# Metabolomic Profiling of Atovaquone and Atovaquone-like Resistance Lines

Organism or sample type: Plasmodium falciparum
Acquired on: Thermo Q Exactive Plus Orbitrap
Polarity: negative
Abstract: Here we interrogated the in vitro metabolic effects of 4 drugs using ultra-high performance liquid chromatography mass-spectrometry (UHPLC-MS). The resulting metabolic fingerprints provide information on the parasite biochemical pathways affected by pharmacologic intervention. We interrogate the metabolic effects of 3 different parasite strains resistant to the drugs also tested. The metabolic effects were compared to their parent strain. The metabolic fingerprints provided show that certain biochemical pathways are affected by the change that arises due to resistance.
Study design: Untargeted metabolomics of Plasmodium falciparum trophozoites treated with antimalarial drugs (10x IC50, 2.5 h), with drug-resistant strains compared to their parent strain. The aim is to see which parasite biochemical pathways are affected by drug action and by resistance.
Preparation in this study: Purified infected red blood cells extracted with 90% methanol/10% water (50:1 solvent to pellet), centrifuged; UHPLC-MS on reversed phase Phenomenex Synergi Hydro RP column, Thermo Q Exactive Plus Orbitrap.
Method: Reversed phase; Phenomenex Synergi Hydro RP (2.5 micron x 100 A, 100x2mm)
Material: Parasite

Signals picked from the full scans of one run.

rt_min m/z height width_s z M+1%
13.86 334.131 4.5e4 9 - -
13.87 160.893 2.1e5 16 - -
13.87 156.895 2.1e5 14 - -
13.87 159.894 2.0e5 16 - -
13.87 164.889 2.0e5 11 - -
13.87 191.020 1.9e5 5 - -
13.87 254.949 1.4e5 9 - -
13.87 161.894 1.3e5 16 - -
13.87 161.889 1.3e5 14 - -
13.87 174.908 1.2e5 17 - -
13.87 162.888 1.2e5 15 - -
13.87 158.890 1.2e5 14 - -
13.87 332.190 9.2e4 10 - -
13.87 206.900 8.6e4 14 - -
13.87 160.889 7.2e4 15 - -
13.87 171.030 7.1e4 7 - -
13.87 172.909 6.4e4 17 - -
13.87 175.025 5.0e4 6 - -
13.87 238.870 4.9e4 16 - -
13.87 284.114 4.6e4 6 - -
13.88 204.904 1.7e5 16 - -
13.88 238.891 7.9e4 8 - -
13.88 336.859 7.7e4 6 - -
13.88 215.056 6.8e4 10 - -
13.88 313.061 4.9e4 14 - -
13.88 206.994 4.9e4 8 - -
13.88 314.877 4.8e4 4 - -
13.89 200.945 2.3e5 12 - -
13.89 202.903 1.4e5 14 - -
13.89 164.895 1.3e5 16 - -
13.89 120.994 1.1e5 5 - -
13.89 158.893 1.1e5 17 - -
13.89 140.967 8.5e4 8 - -
13.89 133.014 8.0e4 10 - -
13.89 185.045 7.7e4 26 - -
13.89 166.891 7.7e4 12 - -
13.89 275.021 5.9e4 6 - -
13.89 204.900 5.8e4 20 - -
13.90 191.056 5.2e4 7 - -
13.90 260.873 5.0e4 7 - -
13.92 282.948 8.7e4 11 - -
13.92 187.025 8.3e4 9 - -
13.92 276.931 7.8e4 11 - -
13.92 153.016 5.5e4 10 - -
13.93 205.072 1.9e5 8 - -
13.93 223.059 1.9e5 14 - -
13.93 173.009 6.7e4 8 - -
13.93 239.090 4.6e4 23 - -
13.94 154.966 1.6e5 5 - -
13.94 213.113 1.4e5 14 - -
13.94 173.045 1.2e5 15 - -
13.94 281.101 6.0e4 19 - -
13.95 236.106 7.8e4 15 - -
13.95 155.035 7.5e4 8 - -
13.96 160.935 1.3e5 44 - -
13.97 153.056 2.9e5 30 1 8
13.97 192.103 5.8e4 14 - -
13.97 181.992 4.9e4 5 - -
13.97 267.085 4.5e4 17 - -
13.98 166.051 6.0e4 6 - -
13.98 237.161 5.7e4 8 - -
13.99 296.223 7.8e4 8 - -
13.99 253.069 5.1e4 10 - -
14.00 163.040 2.7e5 7 - -
14.00 200.986 1.2e5 8 - -
14.00 186.085 8.0e4 52 - -
14.00 201.133 4.4e4 14 - -
14.03 199.109 9.2e4 15 - -
14.04 393.307 6.8e4 11 - -
14.04 260.169 4.9e4 8 - -
14.05 257.101 2.6e5 9 - -
14.05 391.310 1.9e5 12 - -
14.05 281.122 6.4e4 7 - -
14.05 283.264 6.0e4 101 - -
14.06 145.104 8.2e4 4 - -
14.07 145.075 9.4e4 5 - -
14.08 301.250 1.0e5 30 - -
14.08 138.056 1.0e5 8 - -
14.08 243.085 9.1e4 11 - -
14.08 346.224 9.1e4 9 - -
14.08 343.174 8.8e4 7 - -
14.08 355.333 5.5e4 13 - -
14.08 392.313 4.9e4 12 - -
14.08 389.302 4.6e4 14 - -
14.09 152.039 2.0e5 8 - -
14.09 254.103 1.9e5 9 - -
14.09 501.427 1.6e5 7 1 33
14.09 283.116 7.5e4 12 - -
14.09 213.077 6.5e4 58 - -
14.09 345.203 4.9e4 7 - -
14.10 265.036 7.7e4 8 - -
14.10 269.100 5.1e4 12 - -
14.10 376.270 4.7e4 9 - -
14.12 304.213 2.4e5 9 1 20
14.12 251.111 2.2e5 10 - -
14.12 318.192 1.2e5 11 - -
14.12 319.176 1.1e5 9 - -
14.12 395.166 1.1e5 8 - -
14.12 321.192 1.0e5 8 - -
14.12 382.258 9.4e4 11 - -
